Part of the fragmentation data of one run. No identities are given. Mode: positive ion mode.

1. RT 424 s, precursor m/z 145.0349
main peaks, over 15%: m/z 60.9871; 78.9975; 97.0079; 121.9662; 122.0193
other peaks, up to 15%: m/z 62.9297; 75.0266; 80.9932; 93.0371; 99.0036; 103.9559; 104.0089; 120.0236; 145.0350

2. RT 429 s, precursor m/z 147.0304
main peaks, over 15%: m/z 64.9278; 97.0079; 123.9644; 124.0150
other peaks, up to 15%: m/z 55.0548; 56.0582; 60.9871; 61.0112; 62.0145; 65.0061; 78.9975; 83.0690; 88.0301; 91.0545; 99.0036; 105.0701; 105.9541; 106.0045; 119.0856; 122.0192; 142.0253; 147.0307

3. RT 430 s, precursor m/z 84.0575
main peaks, over 15%: m/z 56.0501; 84.0560
other peaks, up to 15%: m/z 67.0296

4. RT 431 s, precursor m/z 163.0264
main peaks, over 15%: m/z 56.9654; 140.0296
other peaks, up to 15%: m/z 55.0548; 57.0704; 62.9905; 78.9975; 89.0600; 90.0065; 95.0495; 97.0079; 97.9375; 99.0117; 102.9527; 116.9663; 119.9188; 120.9631; 122.0003; 122.0192; 131.0055; 131.0491; 138.0340; 139.9817

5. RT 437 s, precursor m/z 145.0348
main peaks, over 15%: m/z 60.9871; 78.9975; 97.0079; 121.9662; 122.0193
other peaks, up to 15%: m/z 62.9296; 62.9827; 75.0266; 80.9931; 93.0371; 99.0036; 103.9557; 104.0089; 120.0236; 140.0297; 145.0349

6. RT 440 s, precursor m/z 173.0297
main peaks, over 15%: m/z 99.0035; 122.0192; 132.0035; 150.0140
other peaks, up to 15%: m/z 60.9870; 67.0548; 78.9975; 80.9931; 90.9036; 97.0079; 104.0088; 108.9877; 109.1014; 126.9981; 145.0349; 149.9401; 173.0298

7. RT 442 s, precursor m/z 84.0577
main peaks, over 15%: m/z 56.0501; 84.0561
other peaks, up to 15%: m/z 53.0617; 77.9880

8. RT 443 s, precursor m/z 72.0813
main peaks, over 15%: m/z 55.0549; 57.0579; 72.0813
other peaks, up to 15%: m/z 53.0392; 55.0185; 56.0501

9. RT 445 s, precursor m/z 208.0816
main peaks, over 15%: m/z 84.9601
other peaks, up to 15%: m/z 55.0548; 56.9654; 69.0704; 93.0703; 102.9705; 120.9809; 125.9862; 143.9967; 162.0071; 167.0126; 174.9848; 184.9691

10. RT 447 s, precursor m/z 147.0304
main peaks, over 15%: m/z 64.9278; 97.0079; 123.9644; 124.0150
other peaks, up to 15%: m/z 55.0549; 56.0582; 60.9871; 61.0113; 65.0061; 78.9975; 83.0689; 88.0300; 91.0546; 99.0035; 102.0455; 105.9540; 106.0045; 119.0856; 122.0193; 142.0253; 147.0307

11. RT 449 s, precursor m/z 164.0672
main peaks, over 15%: m/z 100.0246; 118.0350
other peaks, up to 15%: m/z 58.9985; 62.9906; 82.0142; 91.0546; 105.0370; 123.0403; 136.0454; 136.0756; 140.0296; 141.0330; 141.0506; 159.0616; 164.0706

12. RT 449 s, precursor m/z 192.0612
main peaks, over 15%: m/z 86.9931; 100.0247; 105.0035; 128.0193
other peaks, up to 15%: m/z 56.9654; 64.9277; 68.9432; 68.9526; 68.9827; 82.0142; 105.0701; 110.0089; 117.9661; 118.0349; 123.0139; 123.0403; 123.9642; 140.0297; 146.0296; 151.0350; 168.9764; 169.0343

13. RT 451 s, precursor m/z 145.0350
main peaks, over 15%: m/z 60.9871; 62.9296; 78.9975; 121.9662; 122.0193
other peaks, up to 15%: m/z 75.0265; 80.9931; 93.0369; 97.0079; 99.0035; 103.9558; 104.0089; 140.0296; 145.0350

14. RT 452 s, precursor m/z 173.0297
main peaks, over 15%: m/z 99.0036; 122.0193; 132.0035; 150.0141
other peaks, up to 15%: m/z 56.9654; 60.9871; 78.9975; 80.9931; 81.0703; 90.9036; 93.0371; 97.0079; 104.0089; 120.0236; 145.0352; 145.1011; 173.0299

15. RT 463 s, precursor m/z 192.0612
main peaks, over 15%: m/z 68.9827; 86.9931; 100.0246; 105.0035; 128.0193; 146.0297
other peaks, up to 15%: m/z 56.9654; 64.9278; 68.9526; 82.0142; 110.0089; 118.0350; 118.0414; 123.0137; 123.0404; 123.9643; 140.0294; 146.0359; 149.0231; 151.0351; 169.0344; 174.0309

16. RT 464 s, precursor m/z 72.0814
main peaks, over 15%: m/z 55.0549; 72.0813
other peaks, up to 15%: m/z 53.0392; 56.0501; 57.0579

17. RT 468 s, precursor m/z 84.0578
main peaks, over 15%: m/z 56.0501; 84.0561
other peaks, up to 15%: m/z 51.9199; 67.0297; 70.8870

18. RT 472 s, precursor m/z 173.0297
main peaks, over 15%: m/z 99.0036; 122.0193; 132.0035; 150.0140
other peaks, up to 15%: m/z 60.9871; 78.9975; 80.9932; 88.0142; 90.9036; 97.0079; 104.0089; 120.0237; 145.0350; 149.9402; 173.0298

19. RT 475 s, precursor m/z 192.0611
main peaks, over 15%: m/z 68.9827; 86.9931; 100.0246; 105.0035; 128.0193; 146.0296
other peaks, up to 15%: m/z 56.9655; 68.9527; 82.0143; 104.0498; 110.0088; 116.0495; 117.0574; 118.0349; 123.0141; 123.0404; 123.9644; 132.0444; 133.0522; 148.0756; 151.0350; 169.0345

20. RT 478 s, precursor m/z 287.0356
main peaks, over 15%: m/z 55.0548; 71.9908; 86.9931; 105.0035; 114.0374; 145.0167; 150.9908; 172.0275; 174.0428; 200.0224; 205.0378; 246.0098; 264.0204
other peaks, up to 15%: m/z 56.9654; 84.9603; 85.0112; 102.9702; 120.9805; 156.0324; 169.0011; 177.0430; 287.0363

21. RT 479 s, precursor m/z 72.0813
main peaks, over 15%: m/z 55.0548; 72.0813
other peaks, up to 15%: m/z 53.0392; 55.0184; 56.0501; 57.0579

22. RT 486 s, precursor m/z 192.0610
main peaks, over 15%: m/z 68.9827; 86.9931; 100.0246; 105.0035; 128.0193; 146.0296
other peaks, up to 15%: m/z 56.9654; 64.9278; 68.9526; 82.0143; 91.0546; 95.0494; 97.0642; 110.0089; 118.0350; 123.0138; 123.0405; 123.9643; 139.0376; 140.0295; 151.0351; 169.0344

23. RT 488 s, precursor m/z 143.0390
main peaks, over 15%: m/z 60.9582; 60.9870; 78.9975; 97.0079; 97.0287; 120.0236; 125.0234
other peaks, up to 15%: m/z 70.0205; 102.0133; 128.0291; 137.9711; 138.0339; 143.0393

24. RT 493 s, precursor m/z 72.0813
main peaks, over 15%: m/z 55.0548; 57.0579; 72.0813
other peaks, up to 15%: m/z 53.0392; 56.0500

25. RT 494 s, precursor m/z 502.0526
main peaks, over 15%: m/z 56.9654; 98.9757; 116.9860; 286.0777; 304.0883; 332.9612
other peaks, up to 15%: m/z 84.9601; 110.9756; 128.9860; 134.9964; 140.0017; 158.9963; 174.9734; 177.0068; 228.0725; 246.0833; 253.0049; 270.0829; 314.9511; 327.1045; 350.9720; 355.9764

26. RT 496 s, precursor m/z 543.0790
main peaks, over 15%: m/z 56.9654; 98.9757; 116.9860; 286.0778; 304.0883; 332.9614
other peaks, up to 15%: m/z 84.9601; 110.9755; 128.9859; 134.9963; 140.0017; 158.9962; 174.9735; 177.0069; 228.0724; 246.0831; 270.0830; 314.9509; 327.1042; 350.9713; 355.9778; 502.0548

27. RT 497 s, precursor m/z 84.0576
main peaks, over 15%: m/z 56.0500; 84.0561
other peaks, up to 15%: m/z 57.9859; 67.0297

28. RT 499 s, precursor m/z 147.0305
main peaks, over 15%: m/z 97.0079; 124.0150
other peaks, up to 15%: m/z 55.0548; 56.0582; 60.9870; 61.0112; 64.9278; 65.0061; 78.9975; 83.0689; 91.0546; 99.0035; 99.0636; 102.0455; 105.9539; 120.0237; 122.0193; 123.9644; 142.0253; 147.0307

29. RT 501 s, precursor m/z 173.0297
main peaks, over 15%: m/z 80.9932; 99.0036; 122.0193; 132.0036; 150.0140
other peaks, up to 15%: m/z 56.9654; 60.9870; 62.9828; 78.9975; 90.9036; 97.0079; 104.0089; 108.9878; 126.9982; 141.0564; 145.0350; 149.9402; 173.0300

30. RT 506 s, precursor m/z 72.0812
main peaks, over 15%: m/z 55.0548; 57.0579; 72.0813
other peaks, up to 15%: m/z 53.0392; 56.0501

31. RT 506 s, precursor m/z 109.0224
main peaks, over 15%: m/z 67.0548; 77.0016; 86.0068
other peaks, up to 15%: m/z 53.0391; 53.9397; 59.9666; 65.9929; 67.9962; 70.9423; 71.9408; 74.9981; 79.0546; 81.0338; 81.0703; 88.9527; 89.0084; 94.0416; 95.0120; 98.9341; 99.0896; 105.9380; 106.9632

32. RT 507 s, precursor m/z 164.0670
main peaks, over 15%: m/z 82.0143; 100.0247; 118.0350
other peaks, up to 15%: m/z 58.9984; 105.0371; 123.0404; 136.0454; 140.0296; 141.0329; 141.0507; 159.0613

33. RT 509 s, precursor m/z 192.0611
main peaks, over 15%: m/z 68.9827; 86.9931; 100.0246; 105.0035; 128.0192; 151.0350
other peaks, up to 15%: m/z 56.9654; 68.9433; 68.9526; 82.0142; 91.0546; 105.0699; 110.0089; 116.0496; 117.0574; 118.0350; 118.9839; 123.0138; 123.0402; 123.9644; 146.0296; 169.0344

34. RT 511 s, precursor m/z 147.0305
main peaks, over 15%: m/z 64.9278; 97.0079; 123.9644; 124.0150
other peaks, up to 15%: m/z 55.0549; 56.0582; 60.9871; 61.0112; 65.0061; 78.9975; 80.9931; 83.0689; 91.0545; 92.0580; 99.0036; 105.9541; 106.0044; 119.0685; 120.0237; 122.0193; 142.0253; 147.0307

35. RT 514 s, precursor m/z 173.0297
main peaks, over 15%: m/z 80.9931; 99.0035; 122.0193; 132.0035; 150.0140
other peaks, up to 15%: m/z 60.9871; 78.9975; 88.0141; 90.9035; 97.0079; 104.0088; 108.9878; 126.9982; 131.9297; 145.0350; 149.9402; 173.0299

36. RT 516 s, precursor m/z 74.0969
main peaks, over 15%: m/z 74.0970
other peaks, up to 15%: m/z 56.0501; 57.0340; 57.0705; 58.0355

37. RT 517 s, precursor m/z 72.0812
main peaks, over 15%: m/z 55.0548; 57.0579; 72.0813
other peaks, up to 15%: m/z 53.0392; 55.0185; 56.0501

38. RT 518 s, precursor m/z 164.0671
main peaks, over 15%: m/z 100.0246; 118.0350; 123.0403
other peaks, up to 15%: m/z 58.9985; 82.0142; 105.0371; 136.0454; 140.0294; 141.0330; 141.0507; 159.0613

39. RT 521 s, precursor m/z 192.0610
main peaks, over 15%: m/z 68.9827; 86.9931; 100.0246; 105.0035; 128.0193; 151.0350
other peaks, up to 15%: m/z 56.9654; 68.9432; 68.9527; 82.0142; 84.9602; 105.0701; 110.0088; 118.0350; 118.9837; 123.0139; 123.0403; 123.9644; 140.0297; 146.0295; 169.0345; 178.8233

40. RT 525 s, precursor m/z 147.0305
main peaks, over 15%: m/z 64.9278; 97.0079; 123.9643; 124.0149
other peaks, up to 15%: m/z 55.0548; 56.0582; 60.9871; 61.0112; 78.9975; 83.0689; 99.0035; 99.0636; 102.0455; 105.9539; 120.0236; 122.0192; 142.0253; 147.0307

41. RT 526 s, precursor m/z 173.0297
main peaks, over 15%: m/z 99.0036; 122.0193; 132.0035; 150.0140
other peaks, up to 15%: m/z 60.9870; 78.9975; 80.9931; 90.9036; 97.0079; 104.0088; 108.9878; 126.9982; 131.9298; 145.0351; 149.9400; 173.0299

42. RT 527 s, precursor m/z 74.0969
main peaks, over 15%: m/z 74.0969
other peaks, up to 15%: m/z 53.0365; 56.0501; 57.0340; 57.0705; 58.9107; 69.0493

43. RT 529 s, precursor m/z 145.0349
main peaks, over 15%: m/z 60.9871; 62.9296; 78.9975; 97.0079; 121.9662; 122.0193
other peaks, up to 15%: m/z 75.0266; 80.9931; 93.0369; 99.0035; 102.0133; 103.9559; 104.0088; 140.0295; 145.0350

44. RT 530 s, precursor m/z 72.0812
main peaks, over 15%: m/z 55.0548; 72.0813
other peaks, up to 15%: m/z 53.0392; 55.0185; 56.0501; 57.0579

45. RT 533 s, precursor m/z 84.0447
main peaks, over 15%: m/z 56.0501; 84.0448
other peaks, up to 15%: m/z 50.9768

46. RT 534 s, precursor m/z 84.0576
main peaks, over 15%: m/z 56.0500; 84.0560
other peaks, up to 15%: m/z 67.0296

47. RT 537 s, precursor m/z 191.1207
main peaks, over 15%: m/z 80.9455; 108.9044; 116.9662; 138.0340; 140.0296; 150.0140; 167.9767; 168.0245
other peaks, up to 15%: m/z 56.9654; 61.0112; 79.0546; 97.0080; 98.9558; 105.9631; 107.0857; 113.9638; 122.0194; 139.9821; 163.0455; 163.1416; 166.0288; 169.0344

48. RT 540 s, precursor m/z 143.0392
main peaks, over 15%: m/z 60.9583; 60.9870; 78.9975; 97.0079; 97.0288; 120.0236; 125.0233
other peaks, up to 15%: m/z 55.0185; 55.0548; 56.9655; 69.0341; 70.0656; 80.9165; 98.0604; 101.0710; 102.0134; 128.0624; 138.0338

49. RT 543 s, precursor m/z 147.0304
main peaks, over 15%: m/z 97.0079; 124.0150
other peaks, up to 15%: m/z 55.0549; 56.0582; 60.9871; 61.0113; 64.9278; 65.0062; 78.9975; 82.9889; 83.0690; 91.0547; 99.0036; 102.0456; 105.9541; 119.0857; 120.0237; 122.0193; 123.9644; 142.0253; 147.0307

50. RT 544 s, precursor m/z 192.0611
main peaks, over 15%: m/z 68.9827; 86.9931; 100.0247; 105.0035; 128.0193; 146.0296; 151.0351
other peaks, up to 15%: m/z 56.9654; 64.9279; 68.9434; 68.9526; 69.0705; 82.0142; 110.0088; 118.0350; 123.0140; 123.0405; 123.9644; 128.0533; 140.0295; 150.0659; 169.0345

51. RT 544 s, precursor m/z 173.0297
main peaks, over 15%: m/z 99.0036; 122.0193; 132.0035; 150.0140
other peaks, up to 15%: m/z 60.9871; 78.9975; 80.9932; 90.9036; 97.0079; 104.0089; 120.0236; 126.9983; 145.0350; 149.9401; 173.0299

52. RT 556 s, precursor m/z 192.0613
main peaks, over 15%: m/z 68.9827; 86.9931; 100.0246; 105.0035; 128.0193; 146.0296; 151.0350
other peaks, up to 15%: m/z 56.9654; 68.9432; 68.9526; 82.0142; 110.0088; 118.0350; 123.0138; 123.0403; 123.9643; 141.0506; 165.9758; 169.0345

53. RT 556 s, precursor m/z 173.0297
main peaks, over 15%: m/z 99.0036; 122.0193; 132.0035; 150.0140
other peaks, up to 15%: m/z 60.9871; 78.9975; 80.9932; 90.9035; 97.0079; 104.0089; 108.9878; 126.9982; 145.0350; 149.9404; 173.0299

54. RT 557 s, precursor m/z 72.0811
main peaks, over 15%: m/z 55.0548; 57.0579; 72.0813
other peaks, up to 15%: m/z 53.0392; 55.0185; 56.0501

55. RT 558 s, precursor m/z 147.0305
main peaks, over 15%: m/z 64.9278; 97.0079; 123.9644; 124.0150
other peaks, up to 15%: m/z 55.0549; 56.0582; 60.9871; 61.0113; 65.0062; 78.9975; 83.0690; 88.0302; 99.0036; 105.9541; 106.0046; 122.0193; 142.0253; 147.0307

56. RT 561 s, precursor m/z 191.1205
main peaks, over 15%: m/z 108.9043; 116.9662; 140.0296; 150.0139; 168.0244
other peaks, up to 15%: m/z 56.9654; 61.0112; 80.9455; 84.9601; 98.9559; 99.0034; 105.9631; 122.0192; 138.0341; 139.9820; 146.0633; 148.0183; 149.9305; 163.0456; 166.0287; 167.9768; 169.0343

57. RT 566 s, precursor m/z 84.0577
main peaks, over 15%: m/z 56.0501; 84.0560
other peaks, up to 15%: m/z 64.0939

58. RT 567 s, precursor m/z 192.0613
main peaks, over 15%: m/z 68.9827; 86.9931; 100.0246; 105.0034; 128.0193; 146.0296; 151.0351
other peaks, up to 15%: m/z 56.9653; 68.9433; 68.9526; 82.0142; 106.0733; 109.1014; 110.0088; 110.1047; 118.0349; 123.0137; 123.0404; 123.9644; 132.0889; 136.0836; 174.1356

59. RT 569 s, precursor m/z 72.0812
main peaks, over 15%: m/z 55.0549; 57.0579; 72.0813
other peaks, up to 15%: m/z 53.0392; 55.0185; 56.0501

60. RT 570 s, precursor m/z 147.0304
main peaks, over 15%: m/z 64.9278; 97.0079; 123.9644; 124.0149
other peaks, up to 15%: m/z 55.0548; 56.0582; 60.9871; 65.0062; 78.9975; 83.0690; 99.0036; 105.0701; 105.9540; 106.0045; 119.0855; 120.0236; 122.0193; 142.0253; 147.0307

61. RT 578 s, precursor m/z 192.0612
main peaks, over 15%: m/z 68.9827; 82.0142; 86.9931; 100.0246; 105.0035; 128.0193; 151.0350
other peaks, up to 15%: m/z 56.9654; 68.9432; 68.9526; 108.9043; 110.0088; 118.0350; 118.9839; 123.0138; 123.0404; 123.9642; 141.0509; 146.0295; 154.9069; 169.0343; 169.0456

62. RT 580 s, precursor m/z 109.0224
main peaks, over 15%: m/z 77.0016; 86.0068
other peaks, up to 15%: m/z 55.0548; 59.0843; 62.8852; 65.9930; 67.0548; 69.0881; 70.9423; 71.9408; 74.9980; 75.9362; 79.0546; 81.0704; 88.9528; 89.0087; 98.0140; 103.0012; 106.9631; 109.0227

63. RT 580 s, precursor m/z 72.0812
main peaks, over 15%: m/z 55.0549; 72.0813
other peaks, up to 15%: m/z 53.0392; 55.0184; 56.0501; 57.0579

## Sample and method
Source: Arabidopsis thaliana
Mass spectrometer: Q Exactive
Preparation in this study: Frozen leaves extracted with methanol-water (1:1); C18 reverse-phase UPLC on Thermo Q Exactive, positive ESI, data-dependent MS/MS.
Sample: treatment: wounding; time: 1 h after wounding; setting: ambient light; genotype: wild type (Col); method: C18 reverse phase, positive ESI, Q Exactive; material: leaves; extract: methanol-water (1:1)
Data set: Athaliana WT mutant 0-6h positive mode
Repository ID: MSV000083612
